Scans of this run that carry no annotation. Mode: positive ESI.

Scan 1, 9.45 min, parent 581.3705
strong (>30%): 581.3638
weak (<5%): 127.0334 171.0676 199.0918 215.0869 219.0688 228.1331 259.1060 260.1385 265.0048 272.9372 273.0806 279.1123 293.1595 297.1221 314.0176 315.1895 324.8912 331.1687 341.2153 346.1708 348.8977 360.8645 364.1687 371.9882 404.3611 418.6603 425.7429 445.2953 466.1843 466.8420 479.3779 480.8170 541.2336 543.1428 561.3325

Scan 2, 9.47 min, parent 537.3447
strong (>30%): 537.3383
medium (5-30%): 135.1143 219.0806 250.9541 287.1544 437.8553
weak (<5%): 142.0628 170.0928 171.0572 176.9374 184.0762 185.0793 188.0641 199.1002 215.0898 243.1222 292.3287 302.9999 315.0094 343.2186 349.9171 391.1956 391.9833 400.2099 416.9193 428.1403 434.8997 445.1316 467.9048 469.7706 495.8486 498.1953 500.2363 500.9581 534.1454 534.2098

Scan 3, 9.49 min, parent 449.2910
strong (>30%): 449.2861
medium (5-30%): 127.0356 132.0368 142.0604 156.0844 176.9533 188.9194 200.0928 241.0379 242.2878 244.8783 247.1382 252.0146 269.0113 313.8520 320.0808 323.1359 337.1620 339.0063 348.8681 351.9751 359.2445 363.8802 366.1692 377.1999 377.8031 379.1117 381.9457 386.0601 392.1607 425.2216 426.3222 436.3328
weak (<5%): 171.1119 173.0356 391.9912

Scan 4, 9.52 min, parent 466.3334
strong (>30%): 131.0051 173.0186 423.2852 448.3176
medium (5-30%): 98.9813 111.1191 124.0299 161.1321 162.9460 175.0233 235.0961 249.9305 250.9352 256.9130 267.8668 284.9914 288.8987 289.2979 307.9077 325.3075 339.9597 351.1205 362.1737 365.1492 369.2335 375.9330 404.4852 405.2798 408.2162 421.1766 421.9161 424.2826 425.3242 444.5187 449.3160 456.1155

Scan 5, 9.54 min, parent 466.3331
strong (>30%): 423.2865 448.3178 466.3311
medium (5-30%): 98.9837 107.9676 142.0274 154.1263 155.0096 173.0221 193.9803 196.1012 214.9176 219.2105 236.9642 247.1006 251.2757 253.0233 260.8998 261.0734 271.1207 304.7970 308.3058 326.8886 327.2863 341.2379 349.2472 363.2387 367.1293 391.1994 419.8827 423.3344 424.2875 441.1431 447.2291 449.3151 450.3131

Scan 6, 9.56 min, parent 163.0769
strong (>30%): 105.0336 163.0767
medium (5-30%): 99.9697 103.0536 104.0479 106.0368 110.0581 115.9603 118.0636 121.9706 131.0484 133.0334 134.1006 135.1031 143.9978 145.0769 146.0828 147.0951 149.1188 159.0899 160.9630 161.1042
weak (<5%): 136.1457

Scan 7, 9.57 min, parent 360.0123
strong (>30%): 105.0326 163.0754
medium (5-30%): 106.0346 160.9933 162.0632 164.0760 179.0016 180.0055 197.0128 215.0227 219.0365 229.9493 232.9316 243.0908 279.0525 287.9928 299.1634 300.1866 301.1084 301.1632 306.1119 313.6757 319.1735 322.1814 326.0437 328.1998 333.1288 340.1542 342.0876 342.1612 343.1559 358.2418 358.3284

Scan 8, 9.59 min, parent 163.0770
strong (>30%): 105.0324 163.0744
medium (5-30%): 103.0535 105.0552 106.0344 115.0513 120.0811 128.9844 131.0488 134.0963 135.1014 136.1075 145.0697 146.0662 146.0869 147.0830 148.1808 158.9694 161.0958 161.1321
weak (<5%): 147.8419

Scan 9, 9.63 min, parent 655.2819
strong (>30%): 365.1342 366.1372 616.1769
medium (5-30%): 174.0557 298.8054 315.1542 341.1532 366.1995 367.1484 370.1501 381.1020 402.1630 403.3012 412.1621 419.2101 441.0679 441.1556 444.1905 462.1964 463.2051 472.1870 485.9099 510.2479 518.5713 520.9215 552.0330 557.1548 562.0660 608.9815 611.7589 616.3107 617.1708 617.5712 627.2780 653.3784 655.2754

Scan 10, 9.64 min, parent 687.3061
strong (>30%): 365.1324 655.2740 656.2725
medium (5-30%): 162.0505 253.1373 265.1377 298.1143 327.2198 340.1577 341.2036 343.2231 344.2221 347.1638 358.1965 366.1360 376.1606 386.1831 387.1807 390.2042 400.1965 402.1761 407.1874 417.2055 418.2014 477.1929 507.2180 515.6071 592.2333 593.2248 595.2480 613.9760 623.2438 624.2547 628.1506 657.2864 673.5081

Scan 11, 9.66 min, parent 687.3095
strong (>30%): 343.2243 365.1353 655.2745 656.2758
medium (5-30%): 172.0764 175.0286 192.0727 193.0476 222.8941 225.1102 243.0970 366.1390 385.1026 385.1779 386.1803 400.1993 402.1777 426.1948 444.1840 448.2231 503.2487 506.2147 515.7248 523.5732 539.8179 550.4586 551.1359 554.1535 556.0432 559.5825 591.2548 605.2387 608.2103 624.2434 655.5323 657.2922

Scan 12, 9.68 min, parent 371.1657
strong (>30%): 371.1617
medium (5-30%): 105.0334 110.0685 118.9801 121.9926 133.0931 139.1061 151.1072 156.9509 163.0731 200.9721 212.0042 212.1955 217.0382 228.1933 229.1985 245.9383 251.2001 272.9262 295.1085 301.1080 310.1889 310.3116 330.9819 338.9954 346.0154 348.9940 352.3112 353.1148 354.3388 369.3254

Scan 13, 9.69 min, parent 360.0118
strong (>30%): 105.0336 163.0757 301.1062
medium (5-30%): 97.0620 106.0387 159.1150 160.9882 163.1545 164.0795 165.0794 179.0027 197.0096 203.9141 212.9412 237.0440 242.9419 246.8567 257.1141 283.2672 285.2200 295.1359 301.7092 302.1104 311.9615 316.8418 319.1806 321.1858 322.2529 325.1532 326.0222 338.1348 340.0221 344.1669 345.0757 356.8833 358.3473

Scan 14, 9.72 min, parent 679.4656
strong (>30%): 365.1347
medium (5-30%): 184.0816 233.0135 284.9410 294.8862 325.0777 335.2242 337.0990 337.1791 339.2004 340.2312 341.2034 351.1764 366.1308 366.1652 373.1367 427.0620 428.1226 435.0822 437.1685 442.9381 485.1074 531.0221 537.0884 547.0644 578.9981 595.1226 618.1797 620.6315 622.0403 635.1882 637.2764 639.8412 647.7084 660.1617 673.7405

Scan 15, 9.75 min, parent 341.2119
strong (>30%): 163.0746 341.2083
medium (5-30%): 105.0334 164.0814
weak (<5%): 107.9717 221.8760 225.0414 226.2192 251.7270 252.0555 252.9125 268.1142 276.8889 283.1364 293.1355 298.8604 298.8844 301.0663 313.2052 321.8669 323.2190 336.1685 339.1923 339.2355

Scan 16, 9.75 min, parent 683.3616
strong (>30%): 341.2073 365.1375
medium (5-30%): 152.8982 342.2136 343.2110 362.2720 366.1433 367.1388
weak (<5%): 135.0217 139.0544 183.1053 298.1383 311.1954 321.0319 341.2542 342.1463 344.1998 374.8339 411.0032 428.1154 473.0284 492.9149 511.1337 543.4116 590.9011 591.2108 623.0729 640.8533 644.9912 656.1791

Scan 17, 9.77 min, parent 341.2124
strong (>30%): 341.2083
medium (5-30%): 105.0315 163.0747
weak (<5%): 106.0366 122.0958 127.0199 136.9247 175.1339 183.9655 185.9548 186.9222 190.8389 194.9074 218.1154 239.8712 246.8131 250.9272 256.9385 256.9608 285.8753 296.7003 297.2250 297.8188 298.1830 299.0118 299.1598 300.1624 302.8509 304.9811 308.1835 313.2140 317.1074 317.7279 339.1527 339.1948 339.3381

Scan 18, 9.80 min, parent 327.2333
strong (>30%): 327.2298
medium (5-30%): 96.0841 105.0695 165.9883 199.0412 201.9295 212.9498 218.8302 223.8696 250.9477 250.9855 261.9037 267.2542 269.2201 271.1600 284.9275 285.2885 290.1210 293.1560 303.2943 305.0263 311.2692 313.1611 315.2142 325.1745 325.2119
weak (<5%): 105.9457 158.9518 171.0155 267.2675 285.1862 285.9429 291.1694 311.3254 323.0999 325.2748

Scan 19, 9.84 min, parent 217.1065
strong (>30%): 217.1057
medium (5-30%): 130.0659 131.9315 134.9500 136.9410 145.1008 169.1001 174.9864 175.9565 179.0428 179.1094 188.0913 190.9654 195.0185

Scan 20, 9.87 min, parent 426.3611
strong (>30%): 426.3572
medium (5-30%): 107.9656 137.1318 142.9394 144.0979 162.9448 173.9822 187.0393 188.9221 208.0471 227.0133 229.0599 232.9224 233.0227 260.0423 287.1187 289.9245 295.1974 301.0113 311.2167 314.8434 319.1912 333.2777 341.2378 356.2143 356.9133 361.2200 364.8907 366.8778 384.1970 384.2906 395.2684 395.4781 405.9916 411.8552 423.2007

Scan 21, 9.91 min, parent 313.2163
strong (>30%): 313.2141
medium (5-30%): 97.1012 143.0870 149.0178 152.9278 161.0563 173.0018 174.9180 202.9092 219.1071 235.8963 238.9967 248.8933 251.1779 252.9062 257.1459 267.0497 269.1875 271.1600 295.2281 296.1555 297.1838 310.7919 310.8932

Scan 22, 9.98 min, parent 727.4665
strong (>30%): 727.4571
medium (5-30%): 135.0032 280.9907 297.1153 351.2660 359.2029 363.9219 374.2987 400.8670 417.8178 463.2584 487.8642 531.0589 550.9956 552.7067 563.9078 570.1729 572.9086 577.5146 602.0222 602.7939 620.7357 626.0674 628.8143 629.8777 648.1138 649.6296 665.9065 666.6976 677.0819 677.5999 685.0387 709.8240 720.4789 724.2714 725.5198

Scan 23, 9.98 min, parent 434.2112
strong (>30%): 344.1387 404.1614
medium (5-30%): 137.0528 198.9654 199.0356 208.9494 212.0041 223.1169 241.9161 247.0130 252.1093 313.1048 317.1417 331.1302 338.8669 345.1453 346.1503 354.2038 357.1426 358.1515 359.1604 360.1638 364.1230 373.1660 374.1918 375.9715 386.1559 387.1548 389.1334 392.2630 401.4011 405.1645 405.2339 416.2099 419.1825 420.1976

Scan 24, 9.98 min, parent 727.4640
strong (>30%): 727.4540
medium (5-30%): 159.1149 201.0905 262.9192 265.1117 289.1253 345.1754 350.3527 386.2672 415.0236 418.1432 432.9469 455.9199 508.9091 523.1086 538.7823 546.9526 579.9850 591.1723 611.8475 616.8938 620.8893 629.3132 633.1584 645.0015 659.2672 667.8336 671.7841 674.1951 691.1046 691.4186 700.9177 723.4680 723.5215 724.4800
weak (<5%): 616.0587

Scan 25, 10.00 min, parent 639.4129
strong (>30%): 155.0691 156.0744 202.0795 236.9183 243.9416 279.1089 287.1693 287.2030 301.1374 311.1990 315.1400 325.2104 332.2248 337.0925 341.1899 341.2230 359.2142 365.1225 381.8600 388.8138 391.1825 397.0548 439.1390 477.9845 483.9597 492.2123 503.8306 516.5519 534.8261 564.0490 570.3295 577.8445 586.3337 592.6878 617.8036 637.5076

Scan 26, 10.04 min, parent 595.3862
strong (>30%): 327.2296 595.3816
medium (5-30%): 193.1055 243.9416 251.1274 286.1617 287.9657 298.1555 319.0773 323.2108 325.2081 328.2337 329.2316 336.9974 347.1794 361.4240 386.0285 410.8782 435.8088 446.1564 466.4247 491.1928 506.8907 508.2043 509.2817 509.3715 510.2208 521.2303 523.2178 524.2972 538.3758 566.2682 568.2246 569.2225 574.8201 592.4116

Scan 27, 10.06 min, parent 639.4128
strong (>30%): 639.4059
medium (5-30%): 327.2285 328.2342
weak (<5%): 212.2011 214.8767 243.1231 245.1210 246.1254 257.1298 287.1422 303.1383 322.1990 329.9722 331.1696 332.2211 336.2159 336.3802 337.1095 339.1893 358.9109 359.0066 375.8788 384.0174 434.9491 440.7543 472.8163 537.7617 549.4594 553.2867 553.3195 554.2966 554.8373 574.0616 596.9088 609.2016 621.9160

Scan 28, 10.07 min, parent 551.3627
strong (>30%): 144.9882 155.0665 156.1067 185.0738 186.0769 187.0528 248.1653 271.1513 277.0876 283.8903 300.9938 309.1940 311.0374 341.2082 343.2220 344.0927 348.8640 351.0793 372.8829 406.7496 423.2537 425.2176 425.3567 426.9220 430.1726 441.1471 466.9518 467.2503 467.3880 479.0422 493.0072 498.5621 507.2850 510.2342 512.1826 545.1434

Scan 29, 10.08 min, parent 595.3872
strong (>30%): 595.3799
medium (5-30%): 114.0288 327.2272 435.1735 501.9428 545.5154 566.1121 588.2098
weak (<5%): 164.9285 238.0868 240.0408 241.0996 243.1314 271.1469 290.1041 303.1627 305.9237 310.3184 322.9926 328.2328 329.2389 331.1737 374.9265 441.9334 453.3738 455.8349 469.3177 490.3332 497.7514 500.9000 509.2549 511.2823 525.2958 531.9855 534.2095 593.3615

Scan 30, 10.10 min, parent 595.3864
strong (>30%): 595.3790
medium (5-30%): 327.2257 509.2656
weak (<5%): 127.0333 142.0543 171.0623 172.0604 185.0738 185.1307 200.0926 213.8831 214.1131 218.0772 240.1364 243.1195 247.1631 262.1002 271.1436 274.0977 294.1723 303.1448 315.1718 331.1773 340.9877 348.1731 356.8906 376.1953 414.8736 442.6910 469.2400 510.2735 529.8623 530.2701 531.5220 548.8392 575.5266

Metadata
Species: Actinomyces naeslundii
Mass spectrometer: maXis
Preparation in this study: Biofilm cultures extracted with ethyl acetate, then acetonitrile/methanol; UHPLC Kinetex C18 column, Bruker maXis qTOF, ESI positive mode, m/z 100-2000, data-dependent MS/MS.
Time: 5 h
Medium: SHI medium
Material: bacterial culture extract
Title: Actinomyces naeslundi oral isolate
